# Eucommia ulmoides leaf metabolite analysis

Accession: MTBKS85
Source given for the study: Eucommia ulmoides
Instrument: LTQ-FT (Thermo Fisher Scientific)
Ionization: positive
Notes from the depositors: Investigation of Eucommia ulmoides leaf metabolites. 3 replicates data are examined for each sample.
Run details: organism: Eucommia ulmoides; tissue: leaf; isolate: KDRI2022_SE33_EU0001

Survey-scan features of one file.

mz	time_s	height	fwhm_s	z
808.470	2333	3.4e4	15	1
1080.518	2333	2.3e4	18	-
674.375	2333	1.6e4	31	-
637.323	2333	1.6e4	6	-
892.564	2333	1.5e4	11	-
897.520	2333	1.3e4	15	-
380.032	2336	5.4e4	31	-
560.234	2336	3.0e4	8	-
565.190	2336	2.2e4	8	-
699.357	2336	2.1e4	24	-
1044.497	2336	1.6e4	22	-
694.402	2336	1.3e4	23	-
722.396	2336	1.2e4	24	-
271.188	2338	1.5e4	8	-
652.354	2338	1.4e4	16	-
657.309	2339	2.0e4	11	1
539.608	2339	1.3e4	57	-
871.395	2343	1.9e4	15	-
271.188	2345	1.5e4	11	-
380.032	2347	5.0e4	29	1
761.358	2347	3.9e4	17	1
756.402	2347	2.6e4	9	-
540.613	2347	2.6e4	21	-
311.995	2347	1.7e4	43	-
955.488	2347	1.3e4	15	1
836.430	2347	1.2e4	16	-
377.042	2348	3.4e4	43	-
379.039	2348	2.3e4	15	-
469.354	2348	2.0e4	11	1
950.534	2348	1.3e4	15	1
585.289	2350	3.1e4	11	1
711.321	2350	3.0e4	27	-
543.208	2350	2.6e4	12	-
580.333	2350	2.0e4	9	1
560.234	2352	6.3e4	12	1
565.190	2352	4.7e4	12	1
824.466	2358	2.6e4	18	1
482.244	2358	1.9e4	10	-
913.515	2358	1.8e4	18	1
465.233	2360	4.4e4	10	1
829.421	2360	2.4e4	18	1
908.559	2360	1.6e4	16	1
482.254	2360	1.6e4	8	-
487.199	2360	1.3e4	10	-
706.365	2363	2.9e4	18	1
712.324	2364	1.3e4	26	-
236.184	2366	1.8e4	51	-
627.338	2368	4.7e4	12	1
709.341	2368	4.5e4	12	1
704.386	2368	3.6e4	12	1
667.320	2368	3.5e4	12	1
609.327	2368	3.3e4	12	1
667.301	2368	2.7e4	12	1
662.365	2368	1.6e4	14	-
936.518	2368	1.3e4	14	1
941.473	2368	1.2e4	28	1
971.484	2368	1.2e4	14	-
662.346	2370	1.5e4	12	1
966.528	2370	1.2e4	14	1
482.260	2374	5.6e4	10	-
487.215	2374	5.1e4	10	-
380.032	2374	4.1e4	12	-
309.999	2376	3.5e4	10	1
699.357	2376	3.5e4	14	1
1194.586	2376	2.7e4	12	1
539.600	2376	1.2e4	11	-
271.188	2378	1.2e4	34	-
379.039	2382	2.0e4	21	-
539.609	2382	1.5e4	17	-
810.400	2386	3.3e4	369	-
810.373	2386	3.1e4	360	2
469.354	2386	2.3e4	38	1
609.256	2387	5.1e4	489	-
380.032	2387	4.1e4	18	-
377.042	2387	3.4e4	14	-
609.294	2387	1.8e4	160	-
540.947	2387	1.7e4	48	-
898.554	2387	1.4e4	14	-
1210.580	2394	5.6e4	11	1
1194.584	2396	2.1e4	12	1
809.431	2396	1.8e4	18	-
804.476	2396	1.2e4	20	1
725.337	2400	4.5e4	11	1
720.381	2400	4.2e4	11	1
539.601	2400	1.2e4	11	-
539.612	2400	1.2e4	13	-
683.326	2402	6.0e4	11	1
1192.570	2402	5.2e4	16	1
678.371	2402	4.3e4	9	1
952.513	2402	3.6e4	20	1
469.354	2402	2.1e4	13	1
767.420	2402	1.4e4	18	-
380.032	2403	4.9e4	17	-
957.469	2403	3.5e4	22	1
379.039	2403	2.3e4	27	-
311.995	2403	1.9e4	49	-
806.455	2403	1.8e4	13	1
235.183	2403	1.6e4	7	-
625.323	2403	1.6e4	9	-
308.001	2407	4.1e4	7	-
862.445	2407	2.2e4	11	-
867.400	2409	1.9e4	11	1
520.340	2409	1.6e4	27	-
681.335	2411	3.3e4	19	1
308.001	2412	6.0e4	108	1
307.994	2412	1.6e4	312	-
1210.580	2414	5.1e4	11	1
553.299	2414	4.2e4	8	1
681.316	2414	4.1e4	20	1
513.306	2414	3.8e4	10	-
641.354	2414	3.8e4	19	1
694.402	2414	2.6e4	22	-
676.360	2414	2.4e4	17	1
469.354	2414	2.3e4	52	-
457.368	2414	1.9e4	31	-
1119.727	2414	1.9e4	35	-
548.343	2414	1.7e4	8	-
1126.689	2414	1.6e4	47	-
623.317	2414	1.4e4	19	1
271.188	2414	1.2e4	54	-
605.333	2414	1.2e4	25	-
610.275	2416	1.5e4	168	-
677.384	2416	1.2e4	17	-
973.463	2420	3.4e4	14	1
825.426	2420	1.2e4	23	-
713.373	2422	7.1e4	22	1
968.508	2422	4.5e4	16	1
380.032	2422	4.2e4	18	1
708.417	2422	2.8e4	22	1
1057.557	2422	2.1e4	16	1
457.368	2422	2.0e4	23	-
1254.597	2422	2.0e4	7	1
795.415	2422	1.4e4	10	-
1052.601	2426	2.4e4	21	1
769.402	2428	4.2e4	24	1
827.389	2428	1.9e4	23	1
688.355	2428	1.4e4	11	-
820.471	2428	1.4e4	20	1
845.416	2430	1.9e4	19	1
827.359	2430	1.8e4	23	1
787.412	2430	1.3e4	24	-
822.433	2433	2.5e4	21	1
822.404	2433	2.3e4	21	1
769.388	2433	1.3e4	19	-
607.348	2433	1.2e4	29	-
688.358	2437	2.0e4	18	-
840.460	2437	1.9e4	24	1
693.314	2439	2.5e4	14	1
688.379	2439	2.1e4	14	1
653.325	2439	1.2e4	14	-
564.338	2441	7.0e4	8	1
569.294	2441	5.1e4	8	1
693.335	2441	2.3e4	14	1
710.397	2441	2.1e4	20	1
715.352	2441	1.8e4	18	1
511.291	2441	1.5e4	8	-
939.458	2441	1.4e4	16	-
635.343	2441	1.3e4	12	-
439.357	2441	1.2e4	20	-
491.301	2441	1.2e4	12	-
380.032	2443	4.5e4	27	1
729.368	2443	3.4e4	23	1
724.413	2443	3.0e4	23	1
671.328	2445	2.1e4	10	1
661.320	2445	1.5e4	10	-
725.373	2447	4.4e4	12	1
311.995	2447	1.7e4	60	-
621.328	2447	1.5e4	12	-
697.358	2447	1.4e4	19	-
657.349	2449	6.7e4	21	1
692.354	2449	4.9e4	21	-
697.309	2449	4.2e4	21	1
551.283	2449	3.5e4	8	-
692.374	2449	3.3e4	21	1
720.418	2449	2.1e4	14	1
1068.597	2449	2.0e4	14	1
529.301	2449	1.7e4	16	1
806.455	2449	1.3e4	15	-
713.315	2449	1.2e4	16	-
834.450	2451	2.9e4	19	1
774.464	2451	1.2e4	13	-
799.413	2455	1.7e4	17	1
839.405	2457	2.4e4	19	1
925.478	2457	1.8e4	21	1
948.518	2457	1.3e4	13	-
309.991	2457	1.3e4	353	-
309.998	2460	4.9e4	79	-
377.042	2460	3.3e4	42	-
920.523	2460	1.8e4	21	1
439.357	2460	1.3e4	24	-
950.498	2462	2.0e4	15	1
236.184	2462	1.9e4	23	-
955.453	2462	1.6e4	15	1
793.421	2462	1.5e4	17	1
788.466	2462	1.3e4	13	1
637.359	2462	1.3e4	21	1
788.481	2464	4.8e4	17	1
507.296	2464	2.4e4	13	1
735.432	2464	1.7e4	19	1
753.443	2464	1.4e4	13	1
